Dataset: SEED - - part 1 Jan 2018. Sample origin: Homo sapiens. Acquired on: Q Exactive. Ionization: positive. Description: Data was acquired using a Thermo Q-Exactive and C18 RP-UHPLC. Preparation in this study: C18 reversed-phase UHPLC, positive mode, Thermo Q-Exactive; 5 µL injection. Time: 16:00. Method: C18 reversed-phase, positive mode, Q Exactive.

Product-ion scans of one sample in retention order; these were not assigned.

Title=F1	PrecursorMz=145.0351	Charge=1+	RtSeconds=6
|mass|Abund|
|:-:|:-:|
|56.965|4|
|84.960|100|
|97.008|5|
|99.044|4|
|102.970|27|
|120.981|16|
|121.966|6|
|122.019|77|

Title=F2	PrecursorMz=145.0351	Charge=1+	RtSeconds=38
|mass|Abund|
|:-:|:-:|
|56.965|6|
|84.960|100|
|85.028|3|
|97.008|7|
|99.044|4|
|100.112|8|
|102.970|29|
|120.981|16|
|121.966|6|
|122.019|94|

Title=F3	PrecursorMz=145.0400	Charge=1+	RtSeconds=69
|mass|Abund|
|:-:|:-:|
|56.965|4|
|84.960|100|
|97.008|8|
|102.970|26|
|120.981|14|
|121.966|4|
|122.019|89|

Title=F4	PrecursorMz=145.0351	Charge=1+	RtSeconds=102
|mass|Abund|
|:-:|:-:|
|56.965|5|
|84.960|100|
|97.008|8|
|102.970|27|
|120.981|16|
|121.966|4|
|122.019|87|

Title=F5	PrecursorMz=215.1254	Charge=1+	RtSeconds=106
|mass|Abund|
|:-:|:-:|
|72.081|3|
|84.960|7|
|85.877|3|
|90.892|3|
|91.930|4|
|111.150|3|
|115.046|3|
|123.023|3|
|135.821|3|
|157.026|11|
|158.928|6|
|176.938|13|
|178.097|3|
|204.933|3|
|215.125|100|

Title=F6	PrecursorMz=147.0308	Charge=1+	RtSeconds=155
|mass|Abund|
|:-:|:-:|
|56.965|4|
|69.034|4|
|83.049|4|
|84.081|4|
|84.959|13|
|86.956|3|
|88.953|17|
|91.054|7|
|97.008|17|
|102.970|5|
|122.019|16|
|123.022|12|
|123.965|30|
|124.015|100|
|141.818|3|
|142.025|15|
|147.034|4|

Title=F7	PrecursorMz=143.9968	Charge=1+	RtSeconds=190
|mass|Abund|
|:-:|:-:|
|56.965|9|
|70.013|6|
|79.018|44|
|84.960|100|
|88.023|34|
|97.008|5|
|97.028|3|
|102.970|29|
|120.024|8|
|120.981|14|
|121.966|5|
|122.019|39|
|134.012|4|

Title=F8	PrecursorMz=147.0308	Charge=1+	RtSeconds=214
|mass|Abund|
|:-:|:-:|
|64.928|4|
|69.034|5|
|84.960|16|
|88.953|9|
|91.927|3|
|97.007|5|
|105.954|4|
|122.019|18|
|123.023|4|
|123.964|40|
|124.015|100|
|142.026|13|
|147.031|4|

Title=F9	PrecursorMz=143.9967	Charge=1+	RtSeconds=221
|mass|Abund|
|:-:|:-:|
|56.965|17|
|70.013|11|
|79.018|95|
|84.960|100|
|88.023|70|
|97.008|4|
|97.028|3|
|102.970|25|
|120.024|7|
|120.981|15|
|121.966|7|
|122.019|38|
|134.012|4|

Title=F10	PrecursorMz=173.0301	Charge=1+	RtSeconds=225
|mass|Abund|
|:-:|:-:|
|90.903|5|
|99.003|9|
|107.950|5|
|122.019|61|
|125.961|6|
|130.966|7|
|132.004|16|
|148.977|18|
|149.941|8|
|150.014|100|

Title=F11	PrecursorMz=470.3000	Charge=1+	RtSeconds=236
|mass|Abund|
|:-:|:-:|
|89.060|22|
|90.909|7|
|174.024|5|
|178.833|7|
|196.797|5|
|215.128|100|
|241.844|6|
|259.153|13|
|466.236|6|

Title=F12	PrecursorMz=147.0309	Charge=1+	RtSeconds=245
|mass|Abund|
|:-:|:-:|
|64.928|11|
|69.034|4|
|84.960|15|
|87.044|3|
|88.953|14|
|97.008|10|
|111.995|3|
|122.019|15|
|123.964|62|
|124.015|100|
|142.025|12|
|147.031|4|

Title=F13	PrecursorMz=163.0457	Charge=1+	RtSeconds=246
|mass|Abund|
|:-:|:-:|
|80.945|6|
|84.960|35|
|102.970|10|
|105.033|100|
|116.966|23|
|122.019|3|
|138.034|6|
|139.982|57|
|140.030|69|
|163.046|36|

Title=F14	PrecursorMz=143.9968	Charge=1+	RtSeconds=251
|mass|Abund|
|:-:|:-:|
|56.965|17|
|70.013|12|
|79.018|100|
|84.960|83|
|88.023|76|
|97.008|4|
|97.028|3|
|102.970|21|
|120.024|6|
|120.981|11|
|121.966|8|
|122.019|37|
|134.013|5|

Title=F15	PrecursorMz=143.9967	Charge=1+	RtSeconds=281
|mass|Abund|
|:-:|:-:|
|56.965|14|
|62.929|6|
|70.013|12|
|79.018|100|
|84.960|36|
|88.023|73|
|97.028|4|
|102.970|11|
|120.023|3|
|120.981|6|
|121.966|39|
|122.019|20|

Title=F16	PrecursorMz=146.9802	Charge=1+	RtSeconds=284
|mass|Abund|
|:-:|:-:|
|64.928|19|
|84.960|4|
|105.954|7|
|122.019|4|
|123.964|100|
|124.015|24|
|142.025|3|
|146.981|5|

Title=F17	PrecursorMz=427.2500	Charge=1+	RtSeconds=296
|mass|Abund|
|:-:|:-:|
|240.232|17|
|314.201|3|
|353.247|4|
|355.264|16|
|381.243|100|
|382.246|13|
|399.253|22|
|427.248|17|

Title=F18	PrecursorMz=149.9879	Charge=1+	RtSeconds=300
|mass|Abund|
|:-:|:-:|
|67.935|43|
|68.943|6|
|86.006|17|
|87.004|100|
|95.031|8|
|96.009|13|
|99.003|15|
|100.024|12|
|105.033|24|
|113.964|21|
|122.019|66|
|126.972|45|
|128.019|16|
|131.974|13|
|132.004|14|
|140.030|15|
|140.951|16|
|144.982|25|

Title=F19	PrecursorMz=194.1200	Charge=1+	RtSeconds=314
|mass|Abund|
|:-:|:-:|
|58.066|17|
|89.060|2|
|111.969|12|
|112.967|2|
|125.964|3|
|129.979|5|
|135.044|60|
|138.066|2|
|149.060|2|
|155.975|3|
|194.118|100|

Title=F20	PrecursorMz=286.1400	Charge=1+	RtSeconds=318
|mass|Abund|
|:-:|:-:|
|57.070|4|
|59.049|5|
|81.034|4|
|81.070|4|
|97.029|3|
|107.854|4|
|112.076|4|
|135.044|20|
|163.870|4|
|171.045|5|
|201.054|100|
|222.902|4|
|240.911|9|
|286.143|62|

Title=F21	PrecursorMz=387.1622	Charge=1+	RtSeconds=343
|mass|Abund|
|:-:|:-:|
|56.965|8|
|136.921|4|
|154.932|15|
|172.943|67|
|190.953|73|
|208.964|4|
|323.120|24|
|341.131|100|
|342.134|7|
|359.141|9|
|364.145|4|

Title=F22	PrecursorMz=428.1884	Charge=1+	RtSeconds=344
|mass|Abund|
|:-:|:-:|
|56.965|6|
|136.921|4|
|154.932|15|
|172.943|55|
|190.953|53|
|323.119|24|
|341.131|100|
|342.134|6|
|359.141|10|
|364.146|5|

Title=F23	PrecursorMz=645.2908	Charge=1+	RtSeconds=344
|mass|Abund|
|:-:|:-:|
|57.070|4|
|89.964|30|
|102.091|4|
|113.964|25|
|130.043|4|
|131.974|14|
|155.070|4|
|169.920|6|
|187.931|100|
|205.942|17|
|211.931|25|
|259.110|4|
|259.136|19|
|316.791|6|
|339.093|15|
|356.116|5|
|392.661|4|
|432.255|4|

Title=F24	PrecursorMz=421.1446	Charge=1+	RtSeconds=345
|mass|Abund|
|:-:|:-:|
|64.960|4|
|130.966|21|
|131.974|100|
|148.977|44|
|149.985|77|
|159.870|5|
|180.103|4|
|211.930|18|
|229.941|58|
|318.174|9|
|350.010|4|

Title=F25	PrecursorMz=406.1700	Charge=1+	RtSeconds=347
|mass|Abund|
|:-:|:-:|
|113.964|41|
|115.964|44|
|116.002|9|
|131.974|15|
|133.974|12|
|134.012|35|
|154.932|15|
|172.943|76|
|190.953|70|
|213.930|14|
|213.969|71|
|231.942|11|
|231.980|46|
|323.119|29|
|341.132|100|
|342.135|33|
|364.147|38|
|382.158|32|

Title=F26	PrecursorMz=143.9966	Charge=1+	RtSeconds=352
|mass|Abund|
|:-:|:-:|
|56.965|14|
|62.929|4|
|70.013|11|
|79.018|100|
|84.960|14|
|88.023|72|
|97.028|4|
|102.970|3|
|103.955|3|
|121.966|27|
|122.019|7|

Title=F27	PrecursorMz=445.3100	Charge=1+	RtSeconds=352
|mass|Abund|
|:-:|:-:|
|113.963|28|
|115.964|8|
|131.974|9|
|133.975|8|
|155.995|3|
|172.942|3|
|190.953|4|
|211.931|14|
|213.931|4|
|213.969|9|
|231.941|4|
|231.979|4|
|259.135|4|
|323.119|4|
|341.132|11|
|364.148|9|
|382.159|10|
|445.313|100|

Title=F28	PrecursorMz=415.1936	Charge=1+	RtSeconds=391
|mass|Abund|
|:-:|:-:|
|56.965|6|
|92.863|5|
|107.125|4|
|119.085|20|
|154.932|19|
|172.943|84|
|190.953|78|
|276.693|5|
|351.152|35|
|369.162|100|
|370.165|7|
|378.133|5|
|384.198|5|
|387.172|6|

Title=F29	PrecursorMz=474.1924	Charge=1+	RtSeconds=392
|mass|Abund|
|:-:|:-:|
|113.964|10|
|115.964|100|
|131.975|9|
|133.975|35|
|155.996|10|
|172.942|17|
|181.052|17|
|183.068|11|
|190.953|15|
|213.931|16|
|213.969|28|
|231.942|16|
|243.249|7|
|269.140|8|
|339.159|11|
|369.164|14|
|387.136|14|
|405.147|29|

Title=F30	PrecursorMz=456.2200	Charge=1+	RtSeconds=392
|mass|Abund|
|:-:|:-:|
|56.965|4|
|154.932|16|
|172.943|68|
|190.953|64|
|333.140|7|
|351.152|35|
|369.162|100|
|370.165|8|
|387.174|8|
|392.179|4|

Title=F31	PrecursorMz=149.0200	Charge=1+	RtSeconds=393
|mass|Abund|
|:-:|:-:|
|59.929|5|
|67.935|35|
|69.901|5|
|86.006|6|
|88.952|5|
|105.034|59|
|121.029|20|
|122.019|6|
|126.972|26|
|140.951|25|
|144.982|20|
|149.023|100|

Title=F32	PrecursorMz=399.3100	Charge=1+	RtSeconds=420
|mass|Abund|
|:-:|:-:|
|71.086|10|
|85.101|11|
|91.929|6|
|101.059|7|
|111.044|11|
|119.041|5|
|129.054|9|
|147.065|8|
|218.054|6|
|399.308|100|

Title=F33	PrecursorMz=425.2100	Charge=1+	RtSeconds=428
|mass|Abund|
|:-:|:-:|
|59.078|7|
|91.927|8|
|118.873|6|
|217.260|7|
|281.136|9|
|288.723|8|
|336.700|7|
|365.195|37|
|425.214|100|

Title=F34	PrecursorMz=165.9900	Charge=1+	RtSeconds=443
|mass|Abund|
|:-:|:-:|
|83.060|3|
|84.960|100|
|102.970|25|
|115.964|4|
|120.981|17|
|124.087|12|
|125.082|5|
|125.986|4|
|142.967|7|
|143.997|8|

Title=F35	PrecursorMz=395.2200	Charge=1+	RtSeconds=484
|mass|Abund|
|:-:|:-:|
|116.972|32|
|116.984|20|
|145.016|19|
|158.995|38|
|173.011|46|
|174.990|64|
|177.005|43|
|181.052|19|
|185.011|20|
|187.026|16|
|189.006|65|
|191.022|15|
|199.026|15|
|203.021|25|
|313.165|38|
|331.177|100|
|349.188|75|
|367.197|18|

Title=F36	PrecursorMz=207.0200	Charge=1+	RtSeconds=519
|mass|Abund|
|:-:|:-:|
|115.964|100|
|116.972|6|
|133.974|44|
|148.087|3|
|156.991|5|
|165.114|7|
|165.991|6|
|166.098|3|
|184.001|14|

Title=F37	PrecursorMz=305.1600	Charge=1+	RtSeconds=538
|mass|Abund|
|:-:|:-:|
|80.049|12|
|90.977|31|
|305.156|100|

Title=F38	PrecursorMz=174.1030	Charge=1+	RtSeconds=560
|mass|Abund|
|:-:|:-:|
|133.930|6|
|134.070|7|
|148.088|6|
|151.941|35|
|157.077|6|
|164.071|6|
|174.102|100|

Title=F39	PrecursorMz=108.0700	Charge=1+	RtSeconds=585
|mass|Abund|
|:-:|:-:|
|53.949|6|
|67.042|7|
|85.105|7|
|108.068|100|

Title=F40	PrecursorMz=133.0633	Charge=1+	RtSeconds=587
|mass|Abund|
|:-:|:-:|
|65.026|11|
|82.029|5|
|86.096|19|
|88.004|5|
|89.002|100|
|90.001|11|
|92.037|6|
|97.010|7|
|98.007|91|
|99.006|17|
|106.052|7|
|112.018|6|
|117.959|23|
|118.968|5|
|119.958|7|
|133.064|60|

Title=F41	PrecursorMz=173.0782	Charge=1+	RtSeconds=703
|mass|Abund|
|:-:|:-:|
|59.061|2|
|71.061|1|
|72.045|1|
|91.926|1|
|130.060|2|
|173.078|100|

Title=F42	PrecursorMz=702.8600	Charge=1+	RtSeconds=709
|mass|Abund|
|:-:|:-:|
|50.032|3|
|90.977|57|
|158.964|55|
|226.951|100|
|294.939|5|
|362.926|7|
|458.149|5|

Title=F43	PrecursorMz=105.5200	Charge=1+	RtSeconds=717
|mass|Abund|
|:-:|:-:|
|56.965|10|
|60.045|3|
|60.958|51|
|64.016|3|
|64.928|53|
|64.955|100|
|67.935|4|
|72.938|3|
|81.015|15|
|83.013|36|
|84.960|5|
|87.004|3|
|90.020|6|
|92.018|35|

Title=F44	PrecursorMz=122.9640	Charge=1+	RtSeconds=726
|mass|Abund|
|:-:|:-:|
|56.965|34|
|70.013|16|
|79.018|100|
|88.023|40|

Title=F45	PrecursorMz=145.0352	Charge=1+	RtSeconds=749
|mass|Abund|
|:-:|:-:|
|56.965|4|
|62.929|10|
|84.960|100|
|97.008|6|
|99.044|4|
|102.970|27|
|103.956|5|
|116.972|7|
|118.967|6|
|120.981|14|
|121.966|53|
|122.019|73|
|126.972|3|
